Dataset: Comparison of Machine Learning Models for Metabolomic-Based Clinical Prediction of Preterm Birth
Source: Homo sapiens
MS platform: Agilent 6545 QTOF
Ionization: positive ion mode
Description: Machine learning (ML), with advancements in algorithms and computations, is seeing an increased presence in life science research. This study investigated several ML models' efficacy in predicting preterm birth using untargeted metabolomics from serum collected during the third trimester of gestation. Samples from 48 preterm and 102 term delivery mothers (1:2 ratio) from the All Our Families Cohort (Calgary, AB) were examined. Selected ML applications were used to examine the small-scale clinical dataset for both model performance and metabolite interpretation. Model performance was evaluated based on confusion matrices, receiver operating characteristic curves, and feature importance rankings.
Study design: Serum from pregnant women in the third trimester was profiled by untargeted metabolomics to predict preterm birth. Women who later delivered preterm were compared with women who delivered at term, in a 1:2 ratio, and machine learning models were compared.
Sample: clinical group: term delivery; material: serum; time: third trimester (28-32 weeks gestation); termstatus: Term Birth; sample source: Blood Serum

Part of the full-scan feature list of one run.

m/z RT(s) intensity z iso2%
335.182 498 6.1e2 - -
542.836 499 6.5e2 - -
725.463 499 3.5e2 - -
520.321 499 1.2e3 2 -
279.156 499 4.1e2 - -
280.188 499 7.4e2 - -
253.178 499 5.6e2 - -
495.829 500 4.0e2 - -
156.965 500 3.8e2 - -
305.209 500 3.9e2 - -
198.185 500 2.0e3 - -
374.226 500 6.0e2 - -
223.130 500 4.3e2 - -
309.166 501 3.7e2 - -
498.308 501 1.1e3 2 -
235.130 501 4.7e2 - -
82.022 501 3.5e2 - -
412.320 501 6.0e2 - -
638.414 501 4.0e2 - -
264.193 502 3.4e2 - -
259.130 502 1.1e3 - -
453.179 502 6.9e2 - -
311.146 502 6.6e2 - -
476.186 502 4.9e2 - -
459.195 502 3.9e2 - -
175.111 502 3.4e2 - -
225.148 503 7.5e2 - -
279.192 503 7.4e2 - -
232.590 503 6.2e2 - -
221.117 503 5.4e2 - -
255.156 503 4.6e2 - -
407.182 503 1.7e3 1 -
224.604 503 1.4e3 - -
414.285 503 7.3e2 - -
233.591 503 4.9e2 - -
681.437 503 8.3e2 - -
208.100 503 5.9e2 - -
178.581 504 1.1e3 - -
476.295 504 1.1e3 2 -
450.320 504 4.2e2 - -
187.586 504 3.7e2 - -
473.817 504 3.6e2 - -
333.166 504 3.5e2 - -
339.153 504 1.1e3 - -
637.409 504 1.1e3 - -
262.143 504 9.3e2 - -
347.183 504 6.1e2 - -
199.094 504 6.0e2 - -
374.163 504 3.5e2 - -
472.302 504 3.5e2 - -
275.161 504 9.1e2 - -
315.135 504 4.7e2 - -
159.525 505 4.5e2 - -
491.295 505 3.7e2 - -
467.166 505 1.4e3 1 -
307.048 505 1.2e3 - -
233.153 505 6.3e2 - -
340.023 505 4.3e2 - -
593.385 505 1.6e3 1 -
269.172 505 1.1e3 - -
172.052 505 1.0e3 - -
137.523 506 3.4e2 - -
432.770 506 4.1e2 - -
379.208 506 3.8e2 - -
454.282 506 9.3e2 - -
255.099 506 4.7e2 - -
544.404 506 4.0e2 - -
132.004 507 3.6e2 - -
86.517 507 3.4e2 - -
500.378 507 5.6e2 - -
454.784 507 5.2e2 - -
506.336 508 7.2e2 - -
437.192 508 3.9e2 - -
92.504 508 3.7e2 - -
439.229 509 9.4e2 - -
276.193 509 5.7e2 - -
333.202 509 1.2e3 - -
432.268 509 8.3e2 - -
461.943 509 4.0e2 3 -
219.174 509 3.7e2 - -
445.198 510 3.6e2 - -
410.256 510 5.4e2 - -
363.177 511 1.1e3 1 -
96.960 511 5.5e2 - -
489.302 511 5.2e2 - -
339.177 511 1.7e3 - -
456.352 511 5.1e2 - -
231.136 512 8.6e2 - -
561.359 512 6.1e2 - -
335.218 512 5.1e2 - -
82.022 512 3.5e2 - -
462.310 512 7.9e2 - -
122.097 512 7.7e2 - -
659.407 512 4.4e2 - -
209.154 512 2.0e3 - -
281.172 512 8.6e2 - -
121.089 512 6.6e2 - -
483.255 512 5.4e2 - -
305.208 514 1.1e3 - -
269.208 514 1.0e3 - -
